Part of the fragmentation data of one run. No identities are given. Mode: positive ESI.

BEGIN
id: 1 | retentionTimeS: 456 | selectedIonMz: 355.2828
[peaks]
• 97.066 → 8
• 99.064 → 11
• 111.115 → 19
• 121.097 → 8
• 127.111 → 17
• 129.156 → 12
• 139.147 → 9
• 155.142 → 13
• 156.154 → 11
• 163.150 → 8
• 167.141 → 8
• 171.136 → 12
• 177.159 → 13
• 191.178 → 18
• 195.176 → 10
• 205.194 → 8
• 209.193 → 8
• 217.176 → 9
• 219.209 → 9
• 237.216 → 15
• 248.249 → 10
• 261.191 → 9
• 275.120 → 10
• 297.285 → 10
• 301.285 → 18
• 303.298 → 16
• 313.296 → 12
• 319.689 → 9
• 321.317 → 25
• 322.198 → 11
• 322.320 → 15
• 331.199 → 12
• 332.302 → 9
• 353.196 → 8
• 353.229 → 8
• 355.282 → 100
END

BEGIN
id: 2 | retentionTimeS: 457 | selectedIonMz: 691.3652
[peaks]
• 109.104 → 7
• 124.087 → 7
• 137.113 → 6
• 143.107 → 6
• 179.058 → 7
• 193.016 → 6
• 199.129 → 6
• 213.115 → 8
• 227.129 → 6
• 239.087 → 9
• 241.201 → 7
• 285.282 → 7
• 298.239 → 8
• 314.264 → 6
• 319.216 → 7
• 321.109 → 6
• 335.223 → 7
• 337.104 → 10
• 365.135 → 12
• 367.217 → 6
• 379.203 → 7
• 381.107 → 14
• 392.993 → 7
• 396.275 → 7
• 430.377 → 7
• 514.303 → 6
• 561.400 → 6
• 571.422 → 14
• 611.470 → 10
• 653.468 → 11
• 671.409 → 9
• 675.160 → 6
• 679.403 → 6
• 687.477 → 9
• 689.465 → 7
• 691.370 → 100
END

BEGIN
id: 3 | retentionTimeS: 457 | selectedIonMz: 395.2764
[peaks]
• 105.065 → 8
• 117.073 → 7
• 119.093 → 7
• 130.068 → 9
• 130.997 → 8
• 133.095 → 9
• 142.093 → 10
• 143.104 → 9
• 147.116 → 7
• 150.026 → 7
• 159.119 → 7
• 177.094 → 24
• 177.164 → 7
• 178.097 → 10
• 195.126 → 8
• 196.125 → 8
• 209.187 → 8
• 229.183 → 8
• 241.198 → 7
• 247.244 → 8
• 251.048 → 8
• 255.209 → 7
• 256.215 → 8
• 263.074 → 8
• 273.169 → 14
• 278.156 → 9
• 279.122 → 8
• 303.308 → 8
• 333.826 → 7
• 349.188 → 9
• 377.191 → 9
• 377.282 → 9
• 377.314 → 11
• 380.317 → 23
• 392.276 → 9
• 395.274 → 100
END

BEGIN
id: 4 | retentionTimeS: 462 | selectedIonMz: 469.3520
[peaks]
• 105.064 → 10
• 115.111 → 10
• 119.120 → 10
• 120.120 → 14
• 122.147 → 10
• 133.127 → 25
• 135.155 → 14
• 151.145 → 10
• 157.133 → 20
• 158.140 → 10
• 175.152 → 14
• 177.146 → 25
• 177.168 → 14
• 196.187 → 10
• 213.177 → 24
• 216.258 → 11
• 231.289 → 10
• 239.220 → 23
• 259.249 → 10
• 261.190 → 16
• 305.318 → 10
• 317.224 → 10
• 328.796 → 10
• 347.322 → 10
• 352.852 → 10
• 357.350 → 10
• 411.451 → 10
• 421.476 → 15
• 425.478 → 16
• 427.469 → 10
• 449.524 → 100
• 450.528 → 29
• 451.534 → 29
• 452.493 → 14
• 466.554 → 14
• 469.351 → 10
END

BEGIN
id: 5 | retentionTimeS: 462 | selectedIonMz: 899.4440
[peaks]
• 101.093 → 4
• 105.064 → 33
• 109.134 → 5
• 111.080 → 8
• 123.082 → 6
• 139.110 → 4
• 177.146 → 100
• 177.207 → 4
• 178.149 → 15
• 179.151 → 8
• 181.221 → 4
• 183.159 → 9
• 201.173 → 8
• 217.268 → 4
• 245.219 → 4
• 255.237 → 6
• 365.266 → 5
• 377.313 → 57
• 378.315 → 19
• 379.320 → 4
• 417.312 → 4
• 441.396 → 4
• 509.497 → 6
• 509.530 → 4
• 577.484 → 35
• 578.487 → 16
• 579.481 → 11
• 611.516 → 4
• 617.382 → 4
• 705.564 → 9
• 777.651 → 10
• 778.653 → 14
• 779.657 → 4
• 780.673 → 4
• 892.296 → 4
• 897.856 → 6
END

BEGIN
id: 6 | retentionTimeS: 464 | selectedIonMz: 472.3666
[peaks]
• 93.069 → 15
• 105.035 → 18
• 119.083 → 18
• 125.094 → 17
• 133.097 → 17
• 151.004 → 15
• 159.071 → 15
• 161.129 → 43
• 163.076 → 15
• 177.090 → 18
• 198.137 → 18
• 201.148 → 30
• 212.038 → 21
• 235.032 → 18
• 241.152 → 21
• 249.180 → 21
• 249.246 → 18
• 263.167 → 16
• 271.056 → 17
• 282.283 → 21
• 294.143 → 18
• 307.190 → 16
• 311.106 → 18
• 342.208 → 18
• 365.306 → 17
• 373.265 → 18
• 387.217 → 17
• 411.115 → 16
• 411.320 → 20
• 435.334 → 17
• 439.350 → 21
• 441.353 → 32
• 453.331 → 23
• 454.338 → 19
• 470.374 → 39
• 472.361 → 100
END

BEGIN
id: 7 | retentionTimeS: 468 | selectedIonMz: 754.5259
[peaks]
• 102.068 → 13
• 111.079 → 10
• 133.081 → 15
• 144.079 → 18
• 206.125 → 9
• 227.129 → 10
• 227.198 → 18
• 255.168 → 9
• 277.225 → 10
• 284.267 → 13
• 305.180 → 11
• 309.211 → 11
• 311.294 → 100
• 312.297 → 14
• 313.136 → 9
• 313.299 → 14
• 327.219 → 10
• 337.101 → 41
• 338.103 → 11
• 365.134 → 40
• 366.219 → 11
• 400.259 → 9
• 401.222 → 9
• 405.318 → 10
• 418.216 → 13
• 490.785 → 10
• 531.350 → 10
• 694.499 → 10
• 729.542 → 9
• 745.426 → 9
• 750.613 → 9
• 751.494 → 11
• 751.569 → 19
• 752.448 → 13
• 752.488 → 28
• 754.522 → 87
END

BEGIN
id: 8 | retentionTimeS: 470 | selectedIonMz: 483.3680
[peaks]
• 95.086 → 4
• 109.060 → 4
• 110.103 → 4
• 111.027 → 5
• 111.119 → 4
• 123.081 → 4
• 125.096 → 13
• 141.111 → 10
• 157.057 → 5
• 171.099 → 4
• 188.106 → 4
• 189.109 → 4
• 190.110 → 5
• 199.132 → 4
• 226.216 → 5
• 227.128 → 14
• 227.198 → 4
• 233.213 → 5
• 239.143 → 6
• 240.239 → 6
• 261.104 → 3
• 281.199 → 4
• 307.306 → 4
• 321.105 → 4
• 324.237 → 5
• 366.223 → 4
• 383.295 → 4
• 442.272 → 4
• 449.794 → 4
• 452.326 → 5
• 462.112 → 4
• 467.372 → 8
• 468.380 → 6
• 481.235 → 4
• 481.348 → 13
• 483.367 → 100
END

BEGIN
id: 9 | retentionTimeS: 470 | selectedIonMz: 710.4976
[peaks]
• 109.064 → 2
• 127.072 → 2
• 133.087 → 4
• 157.102 → 3
• 163.152 → 3
• 179.104 → 2
• 184.073 → 2
• 227.128 → 4
• 243.098 → 4
• 261.142 → 2
• 265.144 → 4
• 289.172 → 3
• 289.264 → 3
• 311.293 → 22
• 312.295 → 15
• 313.303 → 4
• 337.116 → 4
• 353.244 → 2
• 365.135 → 100
• 365.197 → 3
• 366.139 → 33
• 367.141 → 6
• 368.146 → 2
• 453.197 → 2
• 509.431 → 3
• 526.375 → 3
• 539.331 → 3
• 550.450 → 3
• 552.378 → 3
• 619.451 → 3
• 701.969 → 5
• 707.459 → 5
• 707.507 → 4
• 708.448 → 4
• 708.499 → 3
• 710.495 → 37
END

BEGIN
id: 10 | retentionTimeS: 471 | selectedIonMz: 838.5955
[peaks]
• 102.063 → 6
• 109.102 → 7
• 125.096 → 8
• 135.088 → 6
• 137.092 → 7
• 145.092 → 7
• 176.102 → 7
• 186.086 → 7
• 189.108 → 7
• 195.101 → 6
• 227.069 → 7
• 231.192 → 6
• 235.090 → 8
• 243.101 → 8
• 267.959 → 7
• 290.726 → 7
• 310.247 → 8
• 323.157 → 7
• 337.110 → 14
• 365.141 → 11
• 435.048 → 7
• 477.296 → 7
• 483.287 → 7
• 497.370 → 8
• 522.330 → 7
• 523.358 → 46
• 523.455 → 7
• 524.359 → 17
• 806.579 → 8
• 834.637 → 32
• 835.603 → 12
• 835.646 → 11
• 836.509 → 11
• 836.577 → 12
• 836.639 → 7
• 838.592 → 100
END

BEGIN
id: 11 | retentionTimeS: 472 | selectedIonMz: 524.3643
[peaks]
• 97.099 → 12
• 107.084 → 12
• 109.064 → 13
• 112.117 → 12
• 133.086 → 14
• 135.116 → 13
• 162.095 → 11
• 177.108 → 11
• 181.120 → 12
• 187.069 → 13
• 193.122 → 13
• 211.090 → 12
• 215.098 → 11
• 227.124 → 11
• 233.225 → 11
• 245.134 → 20
• 255.204 → 13
• 281.242 → 11
• 283.139 → 12
• 299.249 → 14
• 339.290 → 26
• 340.291 → 16
• 346.876 → 11
• 355.299 → 12
• 406.231 → 15
• 426.206 → 13
• 468.252 → 12
• 479.394 → 18
• 489.535 → 11
• 505.342 → 15
• 507.378 → 14
• 507.433 → 14
• 509.382 → 22
• 521.213 → 47
• 522.214 → 25
• 524.362 → 100
END

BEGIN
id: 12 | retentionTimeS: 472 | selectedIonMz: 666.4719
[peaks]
• 102.063 → 7
• 133.083 → 8
• 169.094 → 6
• 171.101 → 6
• 177.114 → 6
• 181.153 → 6
• 185.078 → 6
• 186.126 → 7
• 248.249 → 6
• 265.158 → 11
• 267.157 → 11
• 268.258 → 7
• 273.159 → 6
• 309.274 → 7
• 310.279 → 8
• 311.102 → 6
• 311.293 → 100
• 312.292 → 30
• 325.144 → 6
• 337.102 → 9
• 365.131 → 8
• 384.261 → 6
• 409.781 → 7
• 413.302 → 6
• 446.001 → 6
• 481.363 → 16
• 483.358 → 7
• 503.266 → 6
• 649.440 → 8
• 657.964 → 8
• 658.451 → 13
• 661.933 → 6
• 663.452 → 13
• 663.516 → 7
• 664.459 → 8
• 666.470 → 96
END

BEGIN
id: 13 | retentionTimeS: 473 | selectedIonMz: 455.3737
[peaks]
• 91.053 → 5
• 107.082 → 4
• 109.102 → 4
• 115.113 → 4
• 117.088 → 9
• 119.089 → 5
• 125.094 → 8
• 139.076 → 4
• 143.104 → 5
• 147.113 → 4
• 153.094 → 5
• 157.084 → 5
• 163.071 → 5
• 165.162 → 4
• 173.148 → 9
• 175.013 → 8
• 176.141 → 5
• 199.133 → 16
• 201.150 → 5
• 213.174 → 5
• 223.108 → 4
• 239.233 → 7
• 259.151 → 4
• 309.267 → 4
• 313.273 → 14
• 316.176 → 4
• 340.195 → 5
• 361.331 → 8
• 367.304 → 4
• 387.933 → 5
• 413.182 → 9
• 413.365 → 4
• 414.185 → 5
• 435.338 → 4
• 447.690 → 6
• 455.371 → 100
END

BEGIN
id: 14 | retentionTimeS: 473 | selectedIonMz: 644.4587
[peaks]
• 95.084 → 5
• 107.083 → 4
• 133.083 → 7
• 178.094 → 5
• 235.132 → 4
• 243.215 → 4
• 247.241 → 4
• 299.252 → 4
• 311.292 → 100
• 312.295 → 19
• 335.172 → 4
• 345.197 → 6
• 366.144 → 4
• 375.203 → 6
• 407.364 → 6
• 419.375 → 4
• 439.356 → 5
• 441.373 → 5
• 443.383 → 5
• 469.347 → 7
• 485.308 → 5
• 510.369 → 4
• 530.328 → 4
• 558.375 → 5
• 595.305 → 4
• 627.459 → 4
• 630.424 → 6
• 635.949 → 5
• 636.927 → 11
• 640.483 → 4
• 641.407 → 4
• 641.445 → 8
• 644.458 → 70
END

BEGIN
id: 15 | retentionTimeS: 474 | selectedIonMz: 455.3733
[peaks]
• 97.101 → 5
• 99.043 → 4
• 105.065 → 5
• 109.102 → 9
• 125.094 → 9
• 137.132 → 4
• 143.104 → 4
• 149.093 → 4
• 151.098 → 5
• 163.152 → 4
• 165.162 → 6
• 173.155 → 9
• 180.001 → 5
• 199.132 → 20
• 200.135 → 4
• 221.185 → 5
• 231.053 → 4
• 239.233 → 6
• 243.172 → 5
• 265.255 → 5
• 271.236 → 4
• 285.284 → 5
• 293.148 → 5
• 313.272 → 6
• 327.212 → 4
• 328.328 → 5
• 361.326 → 15
• 362.333 → 6
• 427.377 → 5
• 436.317 → 5
• 437.368 → 5
• 452.317 → 4
• 452.371 → 5
• 453.329 → 5
• 453.371 → 5
• 455.372 → 100
END

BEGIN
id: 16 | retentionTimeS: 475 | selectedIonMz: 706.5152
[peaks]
• 105.031 → 2
• 121.098 → 2
• 125.095 → 2
• 135.086 → 2
• 156.179 → 2
• 157.077 → 2
• 161.114 → 2
• 163.072 → 3
• 189.987 → 2
• 192.089 → 2
• 200.101 → 2
• 204.180 → 2
• 215.086 → 2
• 225.177 → 2
• 227.129 → 2
• 239.232 → 2
• 241.201 → 2
• 299.276 → 2
• 337.111 → 2
• 340.221 → 2
• 365.135 → 61
• 366.138 → 16
• 367.141 → 2
• 377.325 → 2
• 419.245 → 2
• 438.501 → 2
• 482.269 → 2
• 507.365 → 2
• 526.298 → 2
• 657.263 → 2
• 661.478 → 2
• 685.556 → 3
• 702.565 → 3
• 703.562 → 6
• 704.465 → 2
• 706.515 → 100
END

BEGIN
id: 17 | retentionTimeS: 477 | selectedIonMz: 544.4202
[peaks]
• 97.105 → 7
• 101.065 → 6
• 107.084 → 8
• 109.100 → 6
• 110.105 → 8
• 112.119 → 8
• 125.094 → 9
• 125.128 → 7
• 140.168 → 7
• 165.093 → 6
• 189.108 → 7
• 217.190 → 7
• 221.140 → 8
• 227.127 → 64
• 228.131 → 12
• 239.143 → 11
• 243.113 → 7
• 245.140 → 41
• 246.139 → 6
• 265.255 → 6
• 267.269 → 7
• 311.306 → 9
• 331.198 → 9
• 339.287 → 51
• 340.290 → 12
• 355.329 → 6
• 377.189 → 7
• 449.380 → 10
• 507.363 → 10
• 507.495 → 9
• 509.383 → 100
• 510.386 → 35
• 510.495 → 7
• 511.384 → 9
• 524.434 → 6
• 528.407 → 7
END

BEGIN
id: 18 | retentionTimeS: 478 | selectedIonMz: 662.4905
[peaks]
• 109.104 → 8
• 113.094 → 8
• 135.115 → 9
• 142.131 → 12
• 147.116 → 10
• 174.141 → 8
• 187.115 → 11
• 189.130 → 11
• 237.176 → 10
• 242.905 → 10
• 247.166 → 8
• 277.251 → 8
• 288.287 → 8
• 324.266 → 8
• 347.302 → 9
• 365.134 → 24
• 398.415 → 8
• 405.214 → 8
• 407.290 → 8
• 407.342 → 8
• 412.366 → 9
• 433.312 → 10
• 475.395 → 8
• 483.376 → 8
• 487.448 → 8
• 562.338 → 9
• 593.885 → 8
• 623.465 → 12
• 625.464 → 13
• 641.499 → 15
• 646.451 → 10
• 659.434 → 15
• 659.500 → 12
• 660.522 → 13
• 660.977 → 9
• 662.488 → 100
END

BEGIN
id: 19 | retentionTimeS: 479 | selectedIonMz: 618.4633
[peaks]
• 121.063 → 6
• 132.985 → 4
• 157.097 → 4
• 166.093 → 4
• 167.094 → 4
• 173.099 → 3
• 181.081 → 4
• 194.128 → 5
• 225.170 → 5
• 227.192 → 4
• 233.036 → 6
• 234.133 → 5
• 239.238 → 4
• 264.203 → 5
• 282.283 → 4
• 301.174 → 4
• 305.141 → 4
• 309.288 → 4
• 338.104 → 4
• 345.182 → 7
• 411.385 → 6
• 413.331 → 4
• 429.370 → 4
• 430.366 → 4
• 451.366 → 4
• 510.446 → 4
• 581.458 → 3
• 587.401 → 4
• 588.379 → 5
• 598.495 → 3
• 614.490 → 4
• 615.488 → 6
• 615.504 → 4
• 616.416 → 3
• 616.707 → 4
• 618.464 → 100
END

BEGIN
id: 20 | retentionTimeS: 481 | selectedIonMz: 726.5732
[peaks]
• 97.066 → 3
• 107.084 → 6
• 109.098 → 5
• 125.095 → 3
• 163.109 → 4
• 165.095 → 3
• 171.099 → 4
• 181.123 → 4
• 221.134 → 5
• 251.139 → 4
• 255.175 → 4
• 278.281 → 4
• 365.137 → 7
• 366.130 → 5
• 381.344 → 4
• 383.354 → 4
• 435.245 → 4
• 453.247 → 10
• 468.237 → 4
• 471.249 → 4
• 474.221 → 4
• 492.341 → 4
• 492.809 → 4
• 493.372 → 4
• 495.354 → 4
• 539.394 → 6
• 691.479 → 5
• 692.488 → 4
• 709.546 → 24
• 710.555 → 7
• 711.551 → 5
• 723.332 → 6
• 723.477 → 6
• 724.568 → 5
• 724.631 → 4
• 726.574 → 100
END

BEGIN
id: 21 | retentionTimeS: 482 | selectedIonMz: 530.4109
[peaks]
• 109.062 → 8
• 109.096 → 12
• 123.081 → 8
• 128.060 → 8
• 130.077 → 11
• 132.090 → 9
• 137.095 → 10
• 157.117 → 8
• 159.117 → 10
• 191.099 → 11
• 191.172 → 9
• 194.120 → 8
• 198.146 → 10
• 227.128 → 17
• 241.189 → 8
• 245.137 → 54
• 253.142 → 10
• 311.299 → 9
• 314.316 → 11
• 327.286 → 21
• 367.255 → 9
• 395.658 → 10
• 399.285 → 9
• 417.176 → 11
• 432.265 → 9
• 449.333 → 10
• 475.380 → 10
• 495.354 → 11
• 496.364 → 13
• 497.383 → 31
• 498.396 → 10
• 509.442 → 9
• 511.304 → 9
• 515.367 → 9
• 528.427 → 10
• 530.407 → 100
END

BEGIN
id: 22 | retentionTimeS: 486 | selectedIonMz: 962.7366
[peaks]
• 115.075 → 1
• 115.110 → 3
• 131.109 → 1
• 151.097 → 2
• 173.152 → 7
• 178.078 → 1
• 222.108 → 1
• 231.193 → 6
• 232.201 → 3
• 233.082 → 1
• 233.171 → 1
• 233.203 → 1
• 235.193 → 1
• 275.160 → 2
• 289.236 → 4
• 291.223 → 1
• 295.218 → 1
• 309.274 → 1
• 320.183 → 1
• 337.114 → 1
• 347.273 → 2
• 349.260 → 2
• 405.327 → 3
• 447.340 → 2
• 463.361 → 2
• 505.342 → 2
• 623.340 → 3
• 918.067 → 1
• 945.708 → 3
• 946.716 → 4
• 947.708 → 2
• 958.691 → 2
• 959.634 → 2
• 960.641 → 2
• 960.703 → 1
• 962.734 → 100
END

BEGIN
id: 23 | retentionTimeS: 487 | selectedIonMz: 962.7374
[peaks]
• 115.109 → 3
• 117.088 → 2
• 125.061 → 2
• 135.040 → 1
• 149.059 → 2
• 173.151 → 9
• 174.152 → 2
• 175.131 → 2
• 190.121 → 2
• 215.174 → 2
• 231.193 → 10
• 254.262 → 1
• 263.241 → 1
• 269.122 → 1
• 289.232 → 6
• 291.215 → 2
• 311.295 → 2
• 337.102 → 1
• 347.285 → 2
• 355.261 → 2
• 405.322 → 2
• 426.317 → 1
• 437.248 → 2
• 437.333 → 2
• 461.334 → 2
• 498.372 → 2
• 505.346 → 2
• 522.323 → 2
• 523.483 → 2
• 532.418 → 2
• 689.984 → 2
• 940.851 → 2
• 945.717 → 2
• 946.712 → 3
• 959.718 → 2
• 962.736 → 100
END

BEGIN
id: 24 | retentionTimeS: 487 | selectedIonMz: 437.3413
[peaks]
• 91.055 → 5
• 107.082 → 5
• 109.100 → 6
• 119.085 → 6
• 133.083 → 5
• 133.102 → 5
• 137.130 → 5
• 138.065 → 5
• 145.097 → 5
• 153.005 → 5
• 159.113 → 6
• 161.127 → 5
• 162.140 → 6
• 171.112 → 5
• 181.094 → 6
• 182.107 → 5
• 185.129 → 8
• 187.143 → 5
• 195.126 → 6
• 197.084 → 5
• 199.110 → 5
• 209.129 → 5
• 213.124 → 5
• 215.181 → 6
• 224.118 → 6
• 236.164 → 5
• 239.168 → 6
• 251.139 → 5
• 258.240 → 5
• 286.181 → 5
• 331.093 → 5
• 363.273 → 5
• 419.368 → 7
• 420.377 → 10
• 421.351 → 7
• 437.339 → 100
END

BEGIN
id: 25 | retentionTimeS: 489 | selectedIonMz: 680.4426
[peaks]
• 95.084 → 7
• 107.082 → 6
• 119.087 → 8
• 141.116 → 6
• 145.064 → 6
• 163.104 → 6
• 185.100 → 6
• 197.075 → 6
• 212.102 → 6
• 213.112 → 6
• 227.126 → 6
• 241.146 → 6
• 245.142 → 7
• 253.137 → 6
• 272.200 → 7
• 283.263 → 10
• 303.238 → 6
• 311.214 → 7
• 311.288 → 7
• 314.746 → 6
• 337.100 → 49
• 338.108 → 10
• 345.235 → 7
• 364.278 → 9
• 365.135 → 100
• 366.136 → 20
• 383.209 → 6
• 409.295 → 6
• 423.342 → 6
• 495.366 → 7
• 509.380 → 10
• 511.381 → 6
• 531.414 → 6
• 665.462 → 7
• 677.460 → 8
• 680.437 → 36
END

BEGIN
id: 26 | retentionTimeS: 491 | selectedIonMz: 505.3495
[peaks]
• 103.051 → 4
• 123.114 → 4
• 150.102 → 4
• 162.062 → 4
• 165.100 → 4
• 177.129 → 4
• 188.095 → 4
• 193.126 → 4
• 199.133 → 4
• 209.117 → 3
• 213.047 → 4
• 221.072 → 6
• 231.101 → 4
• 283.272 → 4
• 295.143 → 4
• 299.259 → 4
• 303.220 → 4
• 309.270 → 3
• 314.189 → 4
• 333.303 → 4
• 379.281 → 5
• 449.375 → 4
• 465.310 → 4
• 467.366 → 6
• 470.246 → 4
• 489.359 → 9
• 489.478 → 5
• 491.287 → 5
• 503.347 → 5
• 505.349 → 100
END

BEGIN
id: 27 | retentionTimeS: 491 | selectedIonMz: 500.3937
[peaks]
• 97.068 → 6
• 98.105 → 5
• 101.059 → 7
• 105.035 → 5
• 121.098 → 10
• 125.060 → 6
• 130.075 → 5
• 135.079 → 7
• 145.100 → 8
• 150.102 → 5
• 157.084 → 4
• 163.109 → 7
• 176.096 → 5
• 177.088 → 6
• 177.116 → 5
• 197.120 → 5
• 209.117 → 19
• 210.117 → 7
• 227.129 → 8
• 229.135 → 6
• 261.113 → 5
• 280.822 → 5
• 339.334 → 5
• 355.328 → 6
• 363.288 → 5
• 378.228 → 6
• 397.055 → 5
• 463.373 → 5
• 463.412 → 5
• 465.358 → 100
• 466.358 → 46
• 467.357 → 13
• 468.371 → 9
• 480.398 → 5
• 481.368 → 7
• 483.361 → 6
END

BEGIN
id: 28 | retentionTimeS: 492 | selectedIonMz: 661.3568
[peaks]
• 109.066 → 5
• 109.104 → 6
• 111.083 → 6
• 117.086 → 6
• 131.088 → 6
• 142.938 → 7
• 155.102 → 5
• 227.127 → 6
• 232.127 → 5
• 239.084 → 9
• 265.102 → 7
• 275.193 → 6
• 309.282 → 10
• 313.271 → 11
• 337.110 → 12
• 361.237 → 6
• 367.175 → 5
• 369.262 → 11
• 369.292 → 5
• 385.228 → 5
• 414.755 → 6
• 417.305 → 6
• 421.346 → 7
• 458.405 → 6
• 467.372 → 22
• 468.374 → 8
• 507.399 → 10
• 508.406 → 7
• 538.366 → 5
• 541.403 → 25
• 542.410 → 6
• 543.417 → 6
• 551.505 → 5
• 641.460 → 5
• 659.454 → 27
• 661.353 → 100
END

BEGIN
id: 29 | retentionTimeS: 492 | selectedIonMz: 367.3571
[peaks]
• 109.103 → 2
• 110.107 → 2
• 113.132 → 2
• 115.071 → 2
• 127.110 → 2
• 145.097 → 2
• 185.078 → 2
• 187.156 → 2
• 203.062 → 2
• 237.222 → 2
• 243.099 → 4
• 279.271 → 2
• 293.202 → 2
• 311.288 → 2
• 312.208 → 2
• 331.340 → 3
• 346.724 → 2
• 349.339 → 3
• 350.362 → 2
• 365.135 → 100
• 365.196 → 2
• 365.280 → 2
END

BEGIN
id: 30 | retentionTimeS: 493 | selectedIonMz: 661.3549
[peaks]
• 95.047 → 5
• 121.067 → 5
• 123.113 → 5
• 147.118 → 4
• 149.018 → 4
• 162.145 → 4
• 177.115 → 4
• 193.135 → 4
• 197.226 → 5
• 210.115 → 5
• 223.090 → 5
• 229.143 → 5
• 236.148 → 6
• 239.088 → 9
• 243.118 → 7
• 297.263 → 4
• 309.274 → 7
• 333.195 → 4
• 337.100 → 7
• 361.263 → 7
• 365.142 → 11
• 411.363 → 6
• 421.383 → 4
• 422.364 → 6
• 439.412 → 5
• 452.370 → 5
• 463.271 → 5
• 467.369 → 10
• 541.404 → 31
• 542.413 → 8
• 557.399 → 9
• 650.979 → 7
• 653.930 → 5
• 659.396 → 6
• 659.471 → 16
• 661.355 → 100
END

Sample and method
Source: Homo sapiens
Mass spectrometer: maXis
This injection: material: skin swab
Study: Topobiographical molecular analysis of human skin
